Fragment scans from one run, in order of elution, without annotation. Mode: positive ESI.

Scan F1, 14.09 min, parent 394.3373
# TOP
394.3376
# MID
134.0929 / 323.2506
# LOW
135.0958 / 322.2441 / 324.2564

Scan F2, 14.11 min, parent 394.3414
# TOP
394.3412
# HIGH
134.0944
# LOW
106.0636 / 135.0974 / 322.2475 / 323.2547 / 324.2579

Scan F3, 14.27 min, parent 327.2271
# TOP
327.2252
# HIGH
325.2097
# MID
115.9640 / 135.1154 / 173.0167 / 174.8710 / 192.8703 / 194.8693 / 199.1476 / 203.8909 / 210.8804 / 215.8906 / 215.9188 / 217.8814 / 220.8683 / 222.8721 / 228.8962 / 230.8711 / 233.8971 / 234.8995 / 235.8955 / 238.8837 / 242.1208 / 243.8800 / 257.8837 / 261.8961 / 263.8920 / 275.8775

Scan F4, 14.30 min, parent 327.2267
# TOP
327.2288
# HIGH
325.2087
# MID
98.9876 / 116.9666 / 135.0001 / 147.0863 / 149.0746 / 182.0073 / 186.2187 / 192.8707 / 194.8709 / 205.8828 / 210.8814 / 215.8910 / 216.1119 / 222.8600 / 228.8916 / 230.8762 / 233.9003 / 235.8934 / 243.8816 / 244.8849 / 245.8778 / 258.8799 / 261.8913 / 263.8910 / 264.8412 / 279.9071

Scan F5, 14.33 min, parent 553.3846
# TOP
313.1783 / 553.3812
# HIGH
142.9376 / 262.2550 / 315.1756
# MID
144.9821 / 145.1664 / 147.1176 / 154.1579 / 162.0503 / 219.0997 / 223.0811 / 226.0955 / 237.2197 / 263.1922 / 274.0747 / 289.0290 / 307.2065 / 308.0362 / 354.2011 / 357.1701 / 382.1376 / 468.2224 / 508.4363 / 550.6256 / 551.2631 / 551.3517 / 551.6359

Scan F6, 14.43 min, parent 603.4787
# TOP
603.4803
# HIGH
124.0840 / 158.9559 / 321.2267 / 322.2292 / 323.2437 / 432.2700
# MID
132.9843 / 135.1106 / 165.1210 / 175.1432 / 185.1240 / 264.2668 / 271.9543 / 338.2580 / 341.0421 / 379.3298 / 427.1427 / 433.2444 / 435.2491 / 445.1328 / 467.3404 / 471.3150 / 505.1374 / 535.1474 / 597.0476 / 601.4287 / 601.4717

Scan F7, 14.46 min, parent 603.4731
# TOP
321.2272 / 603.4756
# HIGH
323.2475
# MID
105.0266 / 133.0930 / 158.9632 / 177.1170 / 185.0743 / 188.0969 / 192.0919 / 237.0956 / 281.1338 / 304.1565 / 313.0534 / 315.9581 / 319.2263 / 321.2715 / 322.2255 / 339.1435 / 355.1413 / 373.2168 / 384.8314 / 433.2854 / 449.2728 / 546.3480 / 585.4804 / 601.4041 / 601.4713

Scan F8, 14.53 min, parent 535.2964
# TOP
535.2974
# HIGH
336.7878 / 381.7855 / 408.7718
# MID
158.9496 / 163.1536 / 171.0464 / 206.9106 / 251.0717 / 272.7965 / 280.9106 / 290.0314 / 290.7838 / 291.7875 / 308.7954 / 318.7749 / 334.7912 / 335.7763 / 348.1481 / 363.7707 / 366.1132 / 382.7908 / 426.7849 / 427.2603 / 444.7844 / 467.4372 / 488.7846 / 493.2420

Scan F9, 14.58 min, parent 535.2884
# TOP
535.2894
# HIGH
211.0628 / 233.1760 / 265.2469 / 318.7769 / 336.7821 / 337.7999 / 363.7703 / 368.1192 / 382.7809 / 397.7670 / 408.7626 / 426.7740 / 453.7545 / 533.3054
# MID
72.0465 / 95.0800 / 123.0719 / 217.9768 / 257.0435 / 278.8548 / 343.1952 / 354.7988 / 364.7822 / 379.7634 / 381.7799 / 442.7839 / 489.7765

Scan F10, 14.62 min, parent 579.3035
# TOP
579.3053
# HIGH
158.9484 / 248.9452 / 530.3300 / 577.2985
# MID
126.0666 / 126.0889 / 140.0406 / 151.1356 / 164.9124 / 169.1225 / 176.9502 / 184.0560 / 203.0110 / 229.9411 / 249.0456 / 327.1998 / 330.9928 / 340.0327 / 345.1244 / 373.2015 / 411.1154 / 414.2245 / 432.8810 / 467.1683 / 471.0515 / 478.0834 / 484.4059

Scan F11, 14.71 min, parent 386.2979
# TOP
386.2986
# HIGH
370.2751 / 371.2664
# MID
51.8962 / 121.1138 / 126.9552 / 135.1040 / 143.8255 / 151.9978 / 158.0183 / 165.0752 / 190.8815 / 193.0875 / 195.0479 / 215.8472 / 215.9991 / 224.9530 / 234.1191 / 248.0988 / 286.8914 / 296.2996 / 301.1986 / 304.2835 / 306.9869 / 329.1530 / 345.1877 / 348.0939 / 371.0634

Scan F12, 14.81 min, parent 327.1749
# TOP
327.1742
# HIGH
215.8520 / 233.8614 / 238.8352 / 243.8453 / 251.8675
# MID
47.0766 / 75.8969 / 115.9429 / 158.9352 / 161.9564 / 176.8272 / 202.8362 / 210.8507 / 212.8390 / 217.8507 / 221.8331 / 222.8301 / 224.8212 / 228.8572 / 232.8139 / 239.8363 / 261.8460 / 262.9910 / 268.0531 / 269.1378 / 275.1380 / 325.1629

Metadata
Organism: Homo sapiens
MS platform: maXis
Preparation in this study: C18 reversed-phase LC-MS/MS, positive polarity, maXis instrument.
Material: stool
Clinical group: inflammatory bowel disease
Method: C18 LC-MS/MS, positive mode, maXis
Project: IBD Biobank Stool Samples - C18-LC-MS/MS Positive Polarity
MassIVE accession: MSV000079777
